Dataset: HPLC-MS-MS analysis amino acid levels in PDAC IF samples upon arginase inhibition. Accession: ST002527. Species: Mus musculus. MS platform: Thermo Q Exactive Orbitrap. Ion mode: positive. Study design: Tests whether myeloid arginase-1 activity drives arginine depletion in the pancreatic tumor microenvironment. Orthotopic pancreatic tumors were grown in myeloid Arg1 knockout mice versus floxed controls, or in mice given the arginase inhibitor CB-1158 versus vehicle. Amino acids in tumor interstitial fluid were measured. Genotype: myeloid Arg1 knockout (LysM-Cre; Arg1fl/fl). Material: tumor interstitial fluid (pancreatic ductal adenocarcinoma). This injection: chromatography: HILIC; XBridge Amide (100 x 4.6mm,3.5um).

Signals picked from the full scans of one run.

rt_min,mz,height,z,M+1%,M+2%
7.61,81.9877,2.1e5,-,-,-
7.61,165.0507,1.9e5,-,-,-
7.61,224.1126,1.4e5,-,-,-
7.61,183.1581,1.3e5,-,-,-
7.61,222.0968,1.3e5,-,-,-
7.61,273.9681,1.2e5,-,-,-
7.61,398.1630,1.2e5,-,-,-
7.61,106.9504,9.8e4,-,-,-
7.61,267.9542,9.7e4,-,-,-
7.61,257.0529,9.0e4,-,-,-
7.61,257.2697,8.8e4,-,-,-
7.61,177.9874,8.6e4,-,-,-
7.61,241.0792,8.2e4,-,-,-
7.61,392.1495,6.9e4,-,-,-
7.61,244.2492,6.1e4,-,-,-
7.61,225.0715,4.8e4,-,-,-
7.63,194.0219,7.5e5,-,-,-
7.63,162.0757,7.4e5,-,-,-
7.63,231.9834,4.6e5,-,-,-
7.63,155.0748,4.4e5,-,-,-
7.63,151.0578,2.8e5,-,-,-
7.63,94.9295,2.6e5,-,-,-
7.63,157.0783,1.6e5,-,-,-
7.63,122.9243,1.2e5,-,-,-
7.63,200.9963,1.2e5,-,-,-
7.63,233.9814,8.6e4,-,-,-
7.63,241.0489,8.3e4,-,-,-
7.63,313.9860,6.8e4,-,-,-
7.63,176.8751,6.8e4,-,-,-
7.63,282.0390,6.7e4,-,-,-
7.63,63.0171,5.3e4,-,-,-
7.63,77.0269,4.2e4,-,-,-
7.65,320.3012,9.4e5,1,17,-
7.65,209.9957,9.0e5,-,-,-
7.65,104.0527,7.3e5,-,-,-
7.65,157.0712,5.3e5,-,-,-
7.65,255.1838,2.8e5,-,-,-
7.65,340.3515,2.6e5,-,-,-
7.65,140.0442,2.6e5,-,-,-
7.65,84.0807,1.9e5,-,-,-
7.65,263.2435,1.7e5,-,-,-
7.65,157.0642,1.6e5,-,-,-
7.65,151.0556,1.5e5,-,-,-
7.65,300.1198,1.4e5,-,-,-
7.65,328.3513,1.3e5,-,-,-
7.65,122.9642,1.2e5,-,-,-
7.65,218.0075,9.9e4,-,-,-
7.65,298.0123,8.6e4,-,-,-
7.65,247.1758,6.7e4,-,-,-
7.65,76.0756,6.7e4,-,-,-
7.65,61.0103,4.3e4,-,-,-
7.68,115.0866,5.9e5,-,-,-
7.68,177.1367,5.9e5,-,-,-
7.68,202.9690,4.6e5,-,-,-
7.68,218.9429,4.5e5,-,-,-
7.68,225.9696,4.2e5,-,-,-
7.68,275.2437,4.0e5,-,-,-
7.68,78.9556,2.9e5,-,-,-
7.68,199.0010,2.9e5,-,-,-
7.68,364.2446,2.6e5,-,-,-
7.68,157.0390,2.2e5,-,-,-
7.68,160.9010,2.1e5,-,-,-
7.68,144.9272,1.5e5,-,-,-
7.68,107.0653,1.4e5,-,-,-
7.68,120.9866,1.3e5,-,-,-
7.68,252.9717,1.3e5,-,-,-
7.68,180.9870,9.2e4,-,-,-
7.68,190.9714,6.8e4,-,-,-
7.70,202.1546,8.2e5,1,11,-
7.70,222.0708,4.5e5,-,-,-
7.70,118.6855,4.2e5,-,-,-
7.70,117.4912,4.2e5,-,-,-
7.70,182.0577,2.8e5,-,-,-
7.70,207.9978,2.3e5,-,-,-
7.70,191.1750,2.3e5,-,-,-
7.70,238.0447,2.2e5,-,-,-
7.70,181.0944,2.1e5,-,-,-
7.70,192.0240,1.9e5,-,-,-
7.70,214.0005,1.4e5,-,-,-
7.70,154.1336,1.4e5,-,-,-
7.70,60.0567,1.2e5,-,-,-
7.70,220.9413,9.4e4,-,-,-
7.73,176.1477,3.4e5,-,-,-
7.73,118.6873,2.1e5,-,-,-
7.73,117.4894,2.1e5,-,-,-
7.73,234.9166,1.2e5,-,-,-
7.73,223.9719,1.0e5,-,-,-
7.73,300.9459,8.1e4,-,-,-
7.75,118.0720,5.8e5,-,-,-
7.75,204.1107,5.6e5,-,-,-
7.75,183.0052,4.9e5,-,-,-
7.75,245.1492,2.7e5,-,-,-
7.75,204.1077,2.6e5,-,-,-
7.75,343.1829,2.6e5,-,-,-
7.75,145.0492,1.2e5,-,-,-
7.75,240.1087,1.1e5,-,-,-
7.75,199.9987,1.1e5,-,-,-
7.75,247.9460,1.0e5,-,-,-
7.77,189.0867,9.3e5,-,-,-
7.77,189.9874,6.7e5,-,-,-
7.77,407.2376,5.5e5,-,-,-
7.77,205.1205,5.2e5,-,-,-
7.77,205.9611,3.7e5,-,-,-
7.77,167.0313,3.2e5,-,-,-
7.77,138.9381,3.0e5,-,-,-
7.77,174.0135,2.8e5,-,-,-
7.77,308.1073,2.6e5,-,-,-
7.77,222.1830,2.6e5,-,-,-
7.77,152.0704,1.1e5,-,-,-
7.77,340.0546,8.8e4,-,-,-
7.77,94.0619,5.9e4,-,-,-
7.77,263.9200,4.9e4,-,-,-
7.77,84.0443,4.4e4,-,-,-
7.79,247.2011,8.0e5,-,-,-
7.79,74.0963,4.4e5,-,-,-
7.79,227.0426,4.1e5,-,-,-
7.79,252.0457,3.7e5,-,-,-
7.79,211.0687,3.3e5,-,-,-
7.79,130.0499,3.1e5,-,-,-
7.79,85.0276,2.8e5,-,-,-
7.79,324.0812,2.5e5,-,-,-
7.79,236.0716,2.2e5,-,-,-
7.79,268.0198,1.8e5,-,-,-
7.79,233.1344,1.5e5,-,-,-
7.79,160.1159,1.2e5,-,-,-
7.79,82.0262,8.7e4,-,-,-
7.79,172.0603,6.2e4,-,-,-
7.82,178.0237,7.2e5,-,-,-
7.82,130.0672,5.7e5,-,-,-
7.82,162.0499,5.3e5,-,-,-
7.82,207.2061,3.2e5,-,-,-
7.82,184.0378,2.9e5,-,-,-
7.82,168.0638,2.6e5,-,-,-
7.82,411.1170,2.4e5,-,-,-
7.82,193.9977,2.0e5,-,-,-
7.82,147.0439,2.0e5,-,-,-
7.82,179.1187,1.7e5,-,-,-
7.82,119.0489,1.5e5,-,-,-
7.82,211.0118,1.5e5,-,-,-
7.82,144.0960,1.4e5,-,-,-
7.82,200.0118,1.1e5,-,-,-
7.82,202.7701,1.0e5,-,-,-
7.82,67.0417,9.6e4,-,-,-
7.82,218.1132,9.3e4,-,-,-
7.82,171.0762,7.5e4,-,-,-
7.84,123.0440,4.5e5,-,-,-
7.84,310.9738,3.6e5,-,-,-
7.84,127.0757,3.2e5,-,-,-
7.84,435.9884,2.8e5,-,-,-
7.84,194.1123,2.2e5,-,-,-
7.84,203.9318,1.6e5,-,-,-
7.84,74.0236,1.1e5,-,-,-
7.84,286.1047,9.2e4,-,-,-
7.86,307.0952,8.8e5,-,-,-
7.89,189.0300,6.8e5,-,-,-
7.89,198.0870,5.1e5,-,-,-
7.89,306.0479,3.9e5,-,-,-
7.89,168.0434,3.6e5,-,-,-
7.89,104.0978,2.2e5,-,-,-
7.89,136.0422,1.6e5,-,-,-
7.89,104.6027,1.4e5,-,-,-
7.89,122.0933,1.2e5,-,-,-
7.89,147.1173,1.1e5,-,-,-
7.89,196.1076,8.0e4,-,-,-
7.91,273.0181,8.4e5,-,-,-
7.91,141.0654,4.5e5,-,-,-
7.91,126.0701,4.0e5,-,-,-
7.91,125.9727,3.5e5,-,-,-
7.91,165.1263,2.7e5,-,-,-
7.91,61.0286,2.7e5,-,-,-
7.91,368.1146,1.3e5,-,-,-
7.91,119.0157,1.3e5,-,-,-
7.91,264.1333,1.2e5,-,-,-
7.91,186.0540,1.2e5,-,-,-
7.91,218.1020,1.2e5,-,-,-
7.91,76.0878,9.0e4,-,-,-
7.91,109.0631,8.6e4,-,-,-
7.91,96.0806,7.1e4,-,-,-
7.94,159.1125,8.9e5,-,-,-
7.94,126.0057,8.8e5,-,-,-
7.94,126.0131,5.7e5,-,-,-
7.94,126.0358,5.1e5,-,-,-
7.94,126.0308,4.8e5,-,-,-
7.94,252.0342,2.6e5,-,-,-
7.94,119.0163,2.0e5,-,-,-
7.94,257.1163,1.9e5,-,-,-
7.94,230.1576,8.3e4,-,-,-
7.96,126.6819,2.8e5,-,-,-
7.96,80.9635,2.6e5,-,-,-
7.96,185.0588,2.4e5,-,-,-
7.96,144.0479,1.9e5,-,-,-
7.96,133.0607,1.9e5,-,-,-
7.96,295.1280,1.3e5,-,-,-
7.96,380.0412,1.1e5,-,-,-
7.96,272.1256,1.1e5,-,-,-
7.96,392.1476,6.5e4,-,-,-
7.98,64.9688,1.5e5,-,-,-
7.98,447.3457,1.4e5,-,-,-
7.98,214.2526,9.2e4,-,-,-
7.98,183.0429,9.0e4,-,-,-
7.98,62.7580,8.5e4,-,-,-
8.01,116.0666,9.2e5,-,-,-
8.01,125.3643,6.2e5,-,-,-
8.01,116.0643,5.5e5,-,-,-
8.01,261.1442,4.3e5,-,-,-
8.01,144.0453,1.8e5,-,-,-
8.01,165.9729,1.6e5,-,-,-
8.01,184.0749,1.0e5,-,-,-
8.01,117.1018,9.0e4,-,-,-
8.01,75.0568,8.0e4,-,-,-
8.03,126.6838,7.7e5,-,-,-
8.03,125.3658,7.5e5,-,-,-
8.03,104.1112,5.5e5,-,-,-
8.03,104.1128,5.0e5,-,-,-
8.03,116.0771,4.4e5,-,-,-
8.03,116.0560,4.4e5,-,-,-
8.03,104.0950,4.3e5,-,-,-
8.03,115.4895,4.2e5,-,-,-
8.03,116.6557,4.0e5,-,-,-
8.03,104.6037,3.8e5,-,-,-
8.03,103.6135,3.6e5,-,-,-
8.03,104.1002,3.0e5,-,-,-
8.03,116.0620,3.0e5,-,-,-
8.03,288.9917,2.7e5,-,-,-
8.03,497.1269,2.4e5,-,-,-
8.03,104.1434,2.2e5,-,-,-
8.03,116.1133,2.1e5,-,-,-
8.03,104.1357,1.7e5,-,-,-
8.03,121.4578,1.5e5,-,-,-
8.05,126.0392,4.5e5,-,-,-
8.05,388.0809,2.5e5,-,-,-
8.05,372.0717,1.8e5,-,-,-
8.05,126.6849,1.2e5,-,-,-
8.05,427.0673,1.0e5,-,-,-
8.05,200.1643,9.8e4,-,-,-
8.05,74.0721,8.6e4,-,-,-
8.05,87.0996,6.7e4,-,-,-
8.08,121.0872,6.3e5,-,-,-
8.08,201.9333,3.5e5,-,-,-
8.08,362.1204,1.6e5,-,-,-
8.08,160.0342,1.6e5,-,-,-
8.08,459.0959,9.3e4,-,-,-
8.10,157.0969,5.0e5,-,-,-
8.10,115.4894,2.5e5,-,-,-
8.10,120.0805,2.4e5,-,-,-
8.10,104.6041,2.1e5,-,-,-
8.10,231.1335,1.6e5,-,-,-
8.10,115.4914,1.5e5,-,-,-
8.10,116.6535,1.3e5,-,-,-
8.10,237.1473,1.1e5,-,-,-
8.10,228.0862,1.0e5,-,-,-
8.10,188.0703,8.8e4,-,-,-
8.10,164.0736,8.4e4,-,-,-
8.10,198.1485,7.3e4,-,-,-
8.13,104.1187,3.2e5,-,-,-
8.13,285.0130,2.3e5,-,-,-
8.13,269.0393,2.1e5,-,-,-
8.13,393.0649,1.9e5,-,-,-
8.13,109.0758,1.4e5,-,-,-
8.13,103.6125,1.3e5,-,-,-
8.13,127.0499,1.2e5,-,-,-
8.13,230.1857,1.1e5,-,-,-
8.13,145.0994,1.0e5,-,-,-
8.13,221.0419,8.5e4,-,-,-
8.13,140.0704,7.8e4,-,-,-
8.13,203.0658,7.7e4,-,-,-
8.13,186.1123,5.3e4,-,-,-
8.13,228.4765,3.8e4,-,-,-
8.15,163.1326,1.0e5,-,-,-
8.15,275.1595,9.1e4,-,-,-
8.17,317.0552,8.8e5,1,11,-
8.17,205.0679,6.5e5,-,-,-
8.17,289.1436,6.5e5,-,-,-
8.17,223.2729,5.2e5,-,-,-
8.17,127.0322,4.9e5,-,-,-
8.17,196.0965,3.8e5,-,-,-
8.17,129.1044,3.7e5,-,-,-
8.17,377.0915,2.9e5,-,-,-
8.17,224.1254,2.1e5,-,-,-
8.17,262.0809,2.0e5,-,-,-
8.17,84.0807,1.9e5,-,-,-
8.17,246.1069,1.7e5,-,-,-
8.17,259.0921,1.7e5,-,-,-
8.17,179.1184,1.6e5,-,-,-
8.17,351.1080,1.3e5,-,-,-
8.17,415.0470,1.0e5,-,-,-
8.17,211.2731,9.7e4,-,-,-
8.17,297.1437,9.4e4,-,-,-
8.17,156.0418,9.3e4,-,-,-
8.17,229.2295,9.3e4,-,-,-
8.17,140.0679,7.7e4,-,-,-
8.17,216.2200,7.1e4,-,-,-
8.17,67.0117,5.8e4,-,-,-
8.17,149.0707,5.7e4,-,-,-
8.20,203.0522,9.6e5,1,7,-
8.20,481.1651,8.4e5,1,20,8
8.20,497.1392,7.6e5,1,14,-
8.20,146.1649,7.0e5,-,-,-
8.20,231.0933,4.5e5,-,-,-
8.20,288.1483,3.0e5,-,-,-
8.20,224.0617,2.4e5,-,-,-
8.20,129.1384,1.9e5,-,-,-
8.20,208.0877,1.3e5,-,-,-
8.20,293.0628,1.2e5,-,-,-
8.20,277.0888,1.1e5,-,-,-
8.20,180.0686,1.0e5,-,-,-
8.20,253.0751,9.3e4,-,-,-
8.20,492.1612,8.8e4,-,-,-
8.20,375.0978,8.6e4,-,-,-
8.20,272.0452,8.1e4,-,-,-
8.20,75.0569,7.4e4,-,-,-
8.20,222.2666,7.4e4,-,-,-
8.20,165.0089,7.2e4,-,-,-
8.20,207.0985,7.0e4,-,-,-
8.20,220.0297,6.7e4,-,-,-
8.20,383.1151,5.8e4,-,-,-
8.20,234.2665,5.5e4,-,-,-
8.20,375.2230,5.0e4,-,-,-
8.22,141.0478,1.8e5,-,-,-
8.22,81.9878,1.4e5,-,-,-
8.22,230.1108,1.3e5,-,-,-
8.22,107.0743,5.9e4,-,-,-
8.22,74.0785,4.1e4,-,-,-
8.24,263.0734,4.2e5,-,-,-
8.24,227.1135,2.2e5,-,-,-
8.24,139.1227,1.7e5,-,-,-
8.24,188.1019,1.1e5,-,-,-
8.24,290.1468,9.6e4,-,-,-
8.24,178.0405,8.7e4,-,-,-
8.24,227.2108,8.3e4,-,-,-
8.24,285.2167,5.1e4,-,-,-
8.24,172.0966,4.7e4,-,-,-
8.24,127.0387,4.3e4,-,-,-
8.24,446.1343,3.4e4,-,-,-
8.27,198.0969,8.0e5,1,9,-
8.27,219.0262,6.8e5,-,-,-
8.27,227.0790,4.8e5,-,-,-
8.27,211.1049,4.0e5,-,-,-
8.27,247.1395,3.4e5,-,-,-
8.27,334.0816,3.2e5,-,-,-
8.27,279.0470,2.9e5,-,-,-
8.27,141.1383,2.0e5,-,-,-
8.27,453.1218,1.7e5,-,-,-
8.27,228.2198,1.6e5,-,-,-
8.27,143.1177,1.2e5,-,-,-
8.27,180.0897,1.2e5,-,-,-
8.27,263.1015,9.9e4,-,-,-
8.27,225.1454,9.5e4,-,-,-
8.27,126.0912,9.5e4,-,-,-
8.27,116.1068,9.1e4,-,-,-
8.27,210.1315,8.8e4,-,-,-
8.27,184.0900,8.7e4,-,-,-
8.27,89.1072,8.6e4,-,-,-
8.27,226.1184,8.0e4,-,-,-
8.27,76.0756,7.3e4,-,-,-
8.27,165.0870,5.9e4,-,-,-
8.27,457.1676,5.8e4,-,-,-
8.27,170.1286,5.6e4,-,-,-
8.27,102.0661,4.9e4,-,-,-
8.29,180.0862,7.1e5,-,-,-
8.29,131.1178,7.1e5,-,-,-
8.29,431.1397,6.0e5,1,23,-
8.29,176.1278,5.1e5,-,-,-
8.29,469.0957,4.9e5,1,18,-
8.29,191.0482,4.5e5,-,-,-
8.29,215.1387,4.0e5,1,14,-
8.29,245.1062,3.3e5,-,-,-
8.29,203.1388,3.1e5,-,-,-
8.29,247.1284,2.9e5,-,-,-
8.29,228.0265,2.7e5,-,-,-
8.29,179.0480,2.5e5,-,-,-
8.29,60.0558,2.4e5,-,-,-
8.29,212.0527,2.1e5,-,-,-
8.29,274.1280,1.7e5,-,-,-
8.29,253.1292,1.4e5,-,-,-
8.29,262.2009,1.3e5,-,-,-
8.29,157.0606,1.2e5,-,-,-
8.29,262.1282,1.2e5,-,-,-
8.29,145.0494,1.1e5,-,-,-
8.29,311.1236,9.5e4,-,-,-
8.29,304.1750,8.8e4,-,-,-
8.29,193.1192,8.0e4,-,-,-
8.29,378.1428,7.9e4,-,-,-
8.29,174.0873,7.6e4,-,-,-
8.29,150.0771,7.5e4,-,-,-
8.29,228.1954,7.5e4,-,-,-
8.29,344.0901,6.7e4,-,-,-
8.29,140.1180,6.4e4,-,-,-
8.29,150.1122,5.0e4,-,-,-
8.29,201.1229,4.4e4,-,-,-
8.29,203.1021,3.9e4,-,-,-
8.29,205.0815,3.8e4,-,-,-
8.32,162.0761,9.2e5,-,-,-
8.32,161.0918,7.2e5,-,-,-
8.32,120.1017,6.2e5,-,-,-
8.32,194.1173,4.4e5,-,-,-
8.32,143.0814,3.0e5,-,-,-
8.32,106.0861,2.7e5,-,-,-
8.32,252.1437,2.7e5,-,-,-
8.32,227.1386,2.3e5,-,-,-
